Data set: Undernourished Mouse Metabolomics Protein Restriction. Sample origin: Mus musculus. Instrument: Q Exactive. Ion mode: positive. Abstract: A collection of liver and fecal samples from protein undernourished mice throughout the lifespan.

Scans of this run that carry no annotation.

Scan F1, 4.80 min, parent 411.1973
mz,intensity
89.0397,56
117.0351,224
119.0508,114
145.0304,601
147.0460,515
149.0616,75
177.0570,999
235.1471,298
265.1584,236
411.1962,109

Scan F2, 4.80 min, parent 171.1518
mz,intensity
55.0553,320
72.0454,999
83.0866,311
89.0721,893
89.9410,75
111.0820,161
125.0974,97
130.9684,102
148.9789,185
171.1516,980

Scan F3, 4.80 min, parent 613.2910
mz,intensity
119.0870,122
126.0237,598
157.1035,113
209.1354,215
319.2469,168
337.2559,290
462.2731,999
480.2839,456
498.2942,331
516.3068,133

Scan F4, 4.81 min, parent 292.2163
mz,intensity
67.0551,214
69.0709,240
71.0501,639
87.0452,390
95.0870,258
99.0454,999
117.0562,650
123.0820,231
221.1562,464
239.1669,405

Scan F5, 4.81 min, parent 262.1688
mz,intensity
57.0345,186
99.0818,294
111.0455,418
127.0771,351
153.1291,171
163.1140,268
181.1247,321
191.1089,346
209.1199,221
227.1307,999

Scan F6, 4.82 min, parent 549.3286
mz,intensity
95.0868,176
126.0237,999
145.1038,149
211.1512,145
335.2404,306
353.2510,174
460.2579,295
478.2679,584
496.2796,497
514.2877,208

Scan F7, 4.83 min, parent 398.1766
mz,intensity
70.0661,508
130.0668,371
158.0619,55
209.1111,48
227.1208,999
255.1158,857
273.3445,44
283.1115,380
346.8307,45
398.1758,105

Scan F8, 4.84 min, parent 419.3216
mz,intensity
57.0709,209
71.0865,328
73.0294,196
85.1023,194
119.0508,70
147.0461,331
149.0254,349
167.0362,499
287.0951,999
288.0977,86

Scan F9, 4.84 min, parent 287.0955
mz,intensity
67.0189,62
91.0558,126
107.0504,85
119.0508,207
121.0299,69
123.0819,64
147.0458,462
167.0361,985
185.0471,57
287.0950,999

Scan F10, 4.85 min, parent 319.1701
mz,intensity
106.0665,115
124.0775,68
134.0621,133
148.0777,999
166.0885,756
176.0733,64
194.0838,370
273.1631,208
301.1585,194
319.1697,68

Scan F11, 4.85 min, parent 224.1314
mz,intensity
58.0661,140
60.0818,91
79.0553,203
91.0554,225
93.0712,719
95.0503,47
119.0508,87
121.0664,237
165.0569,369
224.1310,999

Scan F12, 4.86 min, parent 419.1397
mz,intensity
57.0709,283
71.0865,684
73.0293,162
85.1022,350
119.0506,65
127.1500,55
147.0459,377
149.0255,583
167.0361,528
287.0952,999

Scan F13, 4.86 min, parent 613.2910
mz,intensity
126.0237,999
159.1189,181
209.1352,219
227.1458,123
319.2471,190
337.2568,329
462.2734,940
480.2840,760
498.2946,468
516.3043,181

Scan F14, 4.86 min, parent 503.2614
mz,intensity
107.0506,304
138.0932,382
154.0881,94
200.1098,37
254.1205,87
257.1079,38
260.1320,76
272.1315,999
366.1742,384
503.2629,131

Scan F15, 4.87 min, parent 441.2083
mz,intensity
89.0397,46
117.0351,200
145.0304,553
149.0618,61
177.0571,999
248.1316,30
265.1581,315
291.1364,33
441.2086,41

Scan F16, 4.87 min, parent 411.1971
mz,intensity
107.0507,267
108.0539,124
117.0351,178
119.0508,154
145.0303,474
147.0460,499
177.0570,999
213.0937,113
235.1477,298
265.1581,270

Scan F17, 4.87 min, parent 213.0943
mz,intensity
81.0709,83
88.0769,85
91.0555,579
95.0505,90
107.0507,163
109.0666,78
119.0508,999
137.0615,96
195.0828,83
213.0937,537

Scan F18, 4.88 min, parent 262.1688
mz,intensity
67.0552,107
83.0503,125
111.0455,382
111.0818,115
153.1299,135
163.1140,265
181.1248,226
191.1093,345
209.1200,182
227.1307,999

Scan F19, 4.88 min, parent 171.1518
mz,intensity
55.0552,237
72.0454,999
83.0866,266
89.0721,855
89.9410,66
111.0820,133
125.0979,89
130.9680,79
148.9789,94
171.1514,926

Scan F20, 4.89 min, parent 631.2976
mz,intensity
69.9336,49
70.0661,161
72.0823,65
76.9318,60
85.9609,58
86.0975,132
278.3346,82
498.4768,80
631.2947,999

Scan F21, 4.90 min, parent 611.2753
mz,intensity
126.0238,965
157.1031,204
208.0664,264
317.2317,235
335.2409,648
460.2570,501
478.2681,999
496.2803,313
514.2900,726
531.3166,195

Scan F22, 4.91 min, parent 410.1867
mz,intensity
79.0554,31
91.0555,77
97.0661,36
107.0506,999
119.0508,240
213.0938,514

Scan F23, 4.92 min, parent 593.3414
mz,intensity
136.0777,130
164.0730,111
211.1257,142
225.1413,112
271.1475,93
285.1636,346
343.1697,483
344.1772,999
468.2556,116
593.3409,777

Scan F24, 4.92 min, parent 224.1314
mz,intensity
58.0661,140
60.0817,83
79.0553,244
91.0554,200
93.0712,696
95.0504,42
119.0510,73
121.0665,246
165.0568,372
224.1310,999

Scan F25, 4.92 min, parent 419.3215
mz,intensity
57.0710,478
71.0866,999
85.1023,498
127.1501,98
147.0459,92
149.0256,933
167.0363,204
265.7134,60
287.0946,326

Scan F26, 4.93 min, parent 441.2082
mz,intensity
89.0397,46
117.0351,207
145.0304,594
149.0618,76
177.0570,999
265.1580,306
291.1389,31
441.2071,48

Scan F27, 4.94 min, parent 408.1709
mz,intensity
69.0346,87
79.0553,31
95.0505,36
105.0350,999
107.0506,447
127.0406,82
249.0791,31
267.0898,227

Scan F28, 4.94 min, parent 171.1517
mz,intensity
55.0553,257
72.0454,999
83.0865,290
89.0721,833
89.9412,84
93.0712,68
111.0819,132
125.0975,120
148.9792,131
171.1514,946

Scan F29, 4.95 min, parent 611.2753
mz,intensity
126.0237,876
208.0670,269
227.1465,209
317.2300,225
335.2414,656
460.2573,464
478.2686,999
496.2787,277
514.2895,772
531.3184,228

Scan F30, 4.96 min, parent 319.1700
mz,intensity
106.0667,177
124.0770,155
134.0617,135
148.0777,999
166.0883,832
194.0836,452
273.1626,238
284.1602,100
301.1592,297
319.1676,145
